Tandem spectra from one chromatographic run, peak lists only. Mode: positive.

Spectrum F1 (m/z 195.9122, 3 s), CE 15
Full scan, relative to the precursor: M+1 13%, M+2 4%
# ProductMz;Intensity
118.920;100
122.051;17
128.113;36
132.899;18
136.929;47
156.047;23
156.964;53
163.943;19
167.109;43
172.055;19
181.141;17
183.221;40
188.852;43
190.913;24

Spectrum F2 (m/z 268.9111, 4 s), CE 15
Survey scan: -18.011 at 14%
# ProductMz;Intensity
111.892;33
114.918;57
120.954;39
132.905;48
147.019;100
150.878;76
152.904;48
166.933;25
166.937;70
173.916;33
180.139;52
187.107;43
190.058;74
210.882;30
212.878;35
226.867;41
231.857;54
232.944;61
241.947;72
258.916;43

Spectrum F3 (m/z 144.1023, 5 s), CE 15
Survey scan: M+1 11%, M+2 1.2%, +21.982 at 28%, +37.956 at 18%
# ProductMz;Intensity
102.173;100
120.023;86
144.100;76

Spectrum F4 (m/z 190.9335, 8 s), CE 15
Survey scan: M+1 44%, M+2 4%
# ProductMz;Intensity
106.954;100
108.053;33
134.896;95
168.928;49
188.152;35

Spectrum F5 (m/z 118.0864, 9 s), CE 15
# ProductMz;Intensity
118.085;100

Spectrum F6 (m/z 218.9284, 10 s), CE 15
# ProductMz;Intensity
103.107;39
118.922;49
128.063;34
130.095;26
132.905;55
133.913;83
136.928;51
138.961;49
139.925;34
145.078;36
155.141;70
159.812;57
162.189;43
173.091;70
174.994;53
177.090;51
182.155;100
190.100;53
197.042;28
212.050;47
217.029;53

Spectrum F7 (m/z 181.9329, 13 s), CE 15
# ProductMz;Intensity
120.654;100
121.008;71
124.054;91
126.225;44
127.894;74

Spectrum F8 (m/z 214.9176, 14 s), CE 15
# ProductMz;Intensity
116.931;90
140.963;100
150.916;68
152.924;45
168.922;97

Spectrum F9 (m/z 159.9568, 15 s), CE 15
# ProductMz;Intensity
109.879;94
139.130;56
145.968;59
150.087;100
158.044;91
158.207;78

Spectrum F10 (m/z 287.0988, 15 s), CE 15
# ProductMz;Intensity
109.895;25
111.891;52
133.916;19
156.891;43
180.932;27
192.874;24
206.822;34
209.875;100
210.874;32
211.864;19
213.867;38
244.208;31
245.898;30
250.898;48
254.050;43
267.731;41
278.806;22
287.100;19

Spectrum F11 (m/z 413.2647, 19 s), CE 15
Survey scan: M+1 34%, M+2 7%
# ProductMz;Intensity
122.866;29
225.921;45
234.994;37
237.030;39
265.811;100
267.846;59
276.304;29
276.819;47
293.791;37
295.190;35
301.141;41
310.853;49
311.833;31
316.816;37
332.802;29
334.279;100
336.768;29
347.861;59
348.320;45
355.763;33
364.213;29
392.709;31

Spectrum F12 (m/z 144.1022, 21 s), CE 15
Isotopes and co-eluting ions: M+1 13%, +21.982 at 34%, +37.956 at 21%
# ProductMz;Intensity
143.421;88
144.102;100

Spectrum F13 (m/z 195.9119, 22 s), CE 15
# ProductMz;Intensity
120.993;100
136.932;52
138.949;50
159.963;59
182.785;47

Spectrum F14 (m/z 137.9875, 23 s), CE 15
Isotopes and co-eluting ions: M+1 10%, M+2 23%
# ProductMz;Intensity
112.222;100

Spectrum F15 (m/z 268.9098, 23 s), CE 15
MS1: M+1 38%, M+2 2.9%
# ProductMz;Intensity
135.043;42
149.904;53
151.922;69
155.079;100
166.931;50
192.870;58
198.929;61
210.890;44

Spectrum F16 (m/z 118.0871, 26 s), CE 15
# ProductMz;Intensity
118.087;100

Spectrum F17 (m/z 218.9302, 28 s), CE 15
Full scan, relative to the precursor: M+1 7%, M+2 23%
# ProductMz;Intensity
101.936;31
104.077;24
111.964;100
128.060;37
132.903;33
132.907;21
141.912;26
143.073;86
150.963;64
159.812;93
160.842;52
171.952;31
178.179;43
192.015;32
210.055;33
210.880;36

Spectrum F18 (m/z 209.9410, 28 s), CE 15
# ProductMz;Intensity
113.966;23
118.122;24
132.071;30
132.905;29
136.898;23
138.967;33
149.905;24
150.963;21
152.906;30
165.080;41
168.866;38
168.927;74
169.905;55
170.913;39
177.096;24
180.084;100

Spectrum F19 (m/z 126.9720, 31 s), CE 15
# ProductMz;Intensity
100.883;75
103.609;83
105.132;67
105.943;94
108.156;58
108.785;99
117.224;100

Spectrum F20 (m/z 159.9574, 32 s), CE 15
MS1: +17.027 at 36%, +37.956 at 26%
# ProductMz;Intensity
113.997;90
116.462;100

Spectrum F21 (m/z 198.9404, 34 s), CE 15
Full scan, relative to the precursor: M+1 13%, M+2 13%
# ProductMz;Intensity
109.965;92
111.076;69
112.923;100
134.001;65
136.037;37
138.034;43
140.911;86
140.916;48
141.917;33
142.950;47
148.107;37
168.957;82
181.905;31

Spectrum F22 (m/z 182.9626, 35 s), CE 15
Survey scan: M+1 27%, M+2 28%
# ProductMz;Intensity
151.573;45
152.710;100
179.108;58

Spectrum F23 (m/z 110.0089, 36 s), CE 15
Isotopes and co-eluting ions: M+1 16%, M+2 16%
# ProductMz;Intensity
110.071;100

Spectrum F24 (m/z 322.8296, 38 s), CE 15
# ProductMz;Intensity
128.064;40
145.027;41
155.858;30
155.894;31
158.005;33
164.928;33
164.933;33
171.188;28
179.928;27
180.894;71
180.902;100
180.908;52
186.912;65
192.052;46
196.867;38
196.876;53
202.885;86
203.798;30
221.773;32
230.221;27
266.219;34
270.298;32

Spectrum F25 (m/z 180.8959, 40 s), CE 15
# ProductMz;Intensity
142.089;100

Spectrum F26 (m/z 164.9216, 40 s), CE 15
# ProductMz;Intensity
164.115;100

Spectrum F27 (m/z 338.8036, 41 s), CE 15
# ProductMz;Intensity
102.014;61
110.072;80
114.068;100
120.057;41
136.049;35
138.056;72
152.035;61
155.981;49
164.920;33
164.931;46
166.088;37
167.146;65
180.906;96
182.080;67
182.966;43
189.002;30
196.867;76
202.883;89
203.150;33
203.210;50
229.067;91
293.959;39

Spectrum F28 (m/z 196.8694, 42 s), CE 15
# ProductMz;Intensity
110.071;100
121.041;10
126.025;8
132.067;6
141.046;8
141.148;6
150.065;8
153.085;6

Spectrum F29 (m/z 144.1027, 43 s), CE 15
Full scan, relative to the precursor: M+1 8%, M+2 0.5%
# ProductMz;Intensity
102.055;2
144.102;100

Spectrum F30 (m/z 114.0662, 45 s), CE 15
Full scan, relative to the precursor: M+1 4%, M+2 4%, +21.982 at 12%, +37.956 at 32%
# ProductMz;Intensity
114.065;100

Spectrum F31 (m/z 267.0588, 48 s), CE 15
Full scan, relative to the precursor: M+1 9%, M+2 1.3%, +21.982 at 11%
# ProductMz;Intensity
100.076;4
110.071;25
122.024;100
122.071;13
132.067;4
133.075;4
134.057;6
136.061;32
137.045;8
137.063;8
138.057;4
139.052;49
140.037;6
140.108;5
156.078;7
158.060;5
163.087;6
175.130;4
186.089;5
193.091;7
200.836;4
205.108;4

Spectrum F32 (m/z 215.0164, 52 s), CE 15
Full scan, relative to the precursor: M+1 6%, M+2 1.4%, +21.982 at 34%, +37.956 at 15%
# ProductMz;Intensity
112.083;42
114.125;58
116.072;30
118.922;34
121.065;25
127.145;28
128.069;28
129.078;66
130.088;100
136.931;42
138.054;30
139.000;34
140.007;88
144.099;52
154.067;31
158.082;28
158.095;30
158.120;29
169.098;51
172.090;43
180.100;27
199.088;33

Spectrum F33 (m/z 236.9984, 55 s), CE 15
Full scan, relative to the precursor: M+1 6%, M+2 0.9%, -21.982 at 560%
# ProductMz;Intensity
103.923;54
103.964;96
103.985;48
109.051;50
127.832;58
133.051;92
136.035;52
136.929;52
147.069;100
149.135;48
152.059;50
160.088;48
163.978;48
172.914;68
173.215;62
179.181;94
187.129;62
194.120;54
195.834;88
206.128;48
208.112;70
215.213;52

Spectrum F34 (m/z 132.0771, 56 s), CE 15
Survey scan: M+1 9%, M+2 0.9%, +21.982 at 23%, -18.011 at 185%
# ProductMz;Intensity
112.748;100

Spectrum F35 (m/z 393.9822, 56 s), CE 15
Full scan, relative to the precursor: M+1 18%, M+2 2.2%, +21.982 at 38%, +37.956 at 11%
# ProductMz;Intensity
101.976;97
116.926;71
129.970;63
131.953;99
136.051;56
139.955;39
145.967;100
157.961;62
158.937;34
172.862;56
172.992;40
173.964;40
182.993;37
190.966;37
201.039;36
201.960;39
204.127;37
237.894;43
261.143;39
306.975;50
311.966;36
338.269;41

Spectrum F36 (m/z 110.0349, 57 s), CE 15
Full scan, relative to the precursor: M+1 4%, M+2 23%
# ProductMz;Intensity
109.076;76
110.060;100

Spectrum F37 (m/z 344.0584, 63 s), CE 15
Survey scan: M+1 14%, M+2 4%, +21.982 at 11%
# ProductMz;Intensity
105.013;53
132.044;54
134.045;51
135.066;49
137.059;90
152.030;85
153.063;65
157.848;56
158.091;56
173.127;54
176.881;50
195.057;54
197.055;67
215.017;53
226.064;58
242.747;74
269.064;100
274.327;74
280.156;68
310.732;51
311.968;97
335.085;51

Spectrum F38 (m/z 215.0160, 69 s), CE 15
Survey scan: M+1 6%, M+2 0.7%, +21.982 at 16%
# ProductMz;Intensity
106.062;11
107.046;14
107.052;31
110.061;17
110.908;10
115.055;12
118.922;20
119.052;52
124.993;19
130.051;21
132.070;9
134.059;20
135.071;10
136.074;11
137.077;15
139.002;100
140.006;24
141.005;11
143.038;9
171.129;11
175.063;22
176.059;19

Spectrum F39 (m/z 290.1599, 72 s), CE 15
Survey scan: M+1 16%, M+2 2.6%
# ProductMz;Intensity
111.044;97
116.071;72
124.989;40
127.976;47
131.068;38
144.082;73
152.105;38
154.967;42
158.062;40
182.095;42
184.994;40
190.145;47
197.085;43
201.028;57
201.958;37
213.877;38
224.010;37
227.107;43
241.130;50
250.823;40
255.069;58
290.159;100

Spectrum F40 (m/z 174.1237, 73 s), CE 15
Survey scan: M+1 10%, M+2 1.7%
# ProductMz;Intensity
118.921;30
130.064;25
132.044;33
136.035;48
144.079;25
146.061;46
174.125;100

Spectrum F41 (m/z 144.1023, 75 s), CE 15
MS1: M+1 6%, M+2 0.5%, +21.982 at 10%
# ProductMz;Intensity
107.689;6
144.102;100

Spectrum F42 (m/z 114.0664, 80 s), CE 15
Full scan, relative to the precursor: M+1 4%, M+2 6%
# ProductMz;Intensity
100.023;61
114.067;100

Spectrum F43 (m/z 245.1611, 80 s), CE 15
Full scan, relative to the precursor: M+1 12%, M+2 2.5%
# ProductMz;Intensity
111.004;22
115.085;60
118.088;43
124.038;25
125.070;27
146.037;31
148.013;24
151.919;23
157.095;96
158.081;100
158.125;23
165.976;28
168.895;42
176.890;26
177.902;32
182.098;35
184.939;30
189.092;23
201.038;23
224.997;37
227.186;32
230.104;22

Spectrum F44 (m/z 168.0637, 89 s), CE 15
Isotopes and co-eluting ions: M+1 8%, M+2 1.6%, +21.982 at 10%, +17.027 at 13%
# ProductMz;Intensity
110.035;34
111.040;13
124.051;100
125.049;13
125.055;7
134.843;17
155.057;18
156.064;24

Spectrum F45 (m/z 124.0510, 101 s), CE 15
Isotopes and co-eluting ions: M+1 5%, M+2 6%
# ProductMz;Intensity
116.152;100

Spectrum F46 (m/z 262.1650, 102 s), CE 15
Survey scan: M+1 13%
# ProductMz;Intensity
103.040;27
107.051;21
120.044;19
124.947;23
125.056;20
125.927;23
132.080;17
136.869;19
144.103;71
145.050;40
160.839;30
162.069;19
162.992;17
169.065;47
180.081;18
205.003;17
205.020;18
209.906;18
212.046;19
238.011;20
247.119;15
262.164;100

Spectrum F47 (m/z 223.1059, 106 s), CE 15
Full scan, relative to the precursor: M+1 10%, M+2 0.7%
# ProductMz;Intensity
119.039;44
119.063;53
120.079;38
131.048;55
134.061;50
136.087;46
139.052;51
142.074;71
144.080;51
145.041;45
145.099;49
146.059;100
149.109;41
153.058;61
153.066;65
161.108;39
162.091;61
163.087;79
165.080;66
180.977;44
181.050;40
208.134;44

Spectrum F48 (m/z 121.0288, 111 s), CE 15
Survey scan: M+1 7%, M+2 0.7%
# ProductMz;Intensity
102.005;18
104.057;13
105.898;17
110.136;12
112.839;11
113.906;9
118.013;13
119.122;14
121.029;100

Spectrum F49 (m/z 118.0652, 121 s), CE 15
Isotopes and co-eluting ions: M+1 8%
# ProductMz;Intensity
103.054;19
115.057;18
118.067;100

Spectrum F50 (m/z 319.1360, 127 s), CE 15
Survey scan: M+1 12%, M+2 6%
# ProductMz;Intensity
105.070;73
107.086;55
120.083;65
121.065;92
125.014;86
128.048;68
143.072;58
162.111;82
172.104;69
175.088;87
176.804;60
176.962;100
180.084;83
189.106;57
213.096;70
215.118;52
235.077;69
240.069;54
251.048;59
258.110;74
277.004;60
277.011;58

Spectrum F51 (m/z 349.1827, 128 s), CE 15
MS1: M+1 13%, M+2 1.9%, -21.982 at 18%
# ProductMz;Intensity
114.068;1
126.858;1
146.061;1
148.111;1
186.095;1
196.176;1
205.991;1
212.002;1
219.975;1
251.010;1
270.981;1
290.105;1
307.818;1
311.036;1
318.134;1
342.319;1
349.183;100

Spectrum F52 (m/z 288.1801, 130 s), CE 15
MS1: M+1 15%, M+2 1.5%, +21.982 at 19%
# ProductMz;Intensity
128.036;42
130.088;60
134.975;42
135.050;36
143.993;67
144.006;41
145.064;54
146.060;100
157.064;36
163.002;53
168.081;39
182.060;36
183.087;62
185.055;43
187.009;54
197.057;47
200.108;45
216.102;44
228.065;36
244.096;43
256.103;64
273.099;36

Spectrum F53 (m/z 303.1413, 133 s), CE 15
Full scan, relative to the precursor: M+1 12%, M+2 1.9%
# ProductMz;Intensity
117.033;3
123.045;1
123.069;1
125.097;1
126.037;1
133.075;2
145.027;2
147.045;1
153.019;13
159.080;1
161.107;7
167.074;1
168.994;1
175.112;1
177.052;4
179.033;1
191.098;1
231.063;1
243.061;2
245.079;1
270.050;1
303.141;100

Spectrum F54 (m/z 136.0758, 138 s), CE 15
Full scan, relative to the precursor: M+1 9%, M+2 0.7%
# ProductMz;Intensity
136.532;100

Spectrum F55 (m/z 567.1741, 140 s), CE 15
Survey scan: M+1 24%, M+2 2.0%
# ProductMz;Intensity
154.051;13
174.022;15
181.059;13
188.039;23
226.979;12
242.047;16
242.082;13
259.076;100
261.068;13
283.112;13
287.098;13
306.075;36
344.120;12
344.131;12
354.148;13
377.122;15
391.103;12
413.750;12
479.180;12
480.190;12
503.301;20
567.181;24

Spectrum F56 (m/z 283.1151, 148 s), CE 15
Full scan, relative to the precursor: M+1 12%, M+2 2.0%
# ProductMz;Intensity
102.916;2
117.070;3
118.037;1
119.966;2
135.919;2
137.023;2
147.181;2
148.948;2
169.054;2
170.223;2
179.139;2
188.086;2
190.073;1
194.118;4
195.028;1
201.010;2
204.089;2
238.084;3
239.122;2
256.911;3
259.966;2
283.115;100

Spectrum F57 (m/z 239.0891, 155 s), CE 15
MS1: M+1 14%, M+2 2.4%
# ProductMz;Intensity
105.002;60
105.069;95
113.941;47
113.976;53
124.077;71
129.069;93
134.100;62
136.057;66
146.083;69
149.111;53
154.024;53
155.951;58
160.110;60
167.071;51
170.003;75
172.994;82
183.064;67
196.075;100
197.065;71
197.996;49
203.072;66
239.086;60

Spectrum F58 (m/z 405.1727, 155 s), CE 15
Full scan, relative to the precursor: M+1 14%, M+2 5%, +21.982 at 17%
# ProductMz;Intensity
111.045;36
123.013;88
130.053;100
133.100;39
145.064;42
151.006;51
167.042;39
176.104;57
186.021;58
187.088;39
190.007;38
200.806;46
211.031;40
213.130;67
229.140;38
233.077;47
241.077;45
243.032;74
250.042;39
329.182;47
388.139;41
388.165;47

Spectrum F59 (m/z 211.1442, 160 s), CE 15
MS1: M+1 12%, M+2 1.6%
# ProductMz;Intensity
105.074;40
107.048;68
109.048;57
114.091;67
118.953;50
121.072;57
133.981;47
133.992;60
137.061;72
137.938;44
138.127;100
149.924;60
153.065;49
161.888;43
165.793;68
166.123;85
167.074;57
183.149;90
184.076;75
184.151;64
188.167;61
211.146;46

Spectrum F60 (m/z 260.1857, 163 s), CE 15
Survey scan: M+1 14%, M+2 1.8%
# ProductMz;Intensity
103.055;61
107.049;37
119.049;43
121.062;41
121.069;38
133.051;42
135.045;78
141.074;41
144.058;42
144.099;37
147.080;46
160.077;62
161.977;80
162.959;49
170.051;63
176.998;37
178.977;100
179.987;62
195.081;39
196.083;86
215.113;54
260.182;38

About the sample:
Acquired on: Waters SYNAPT G2-S
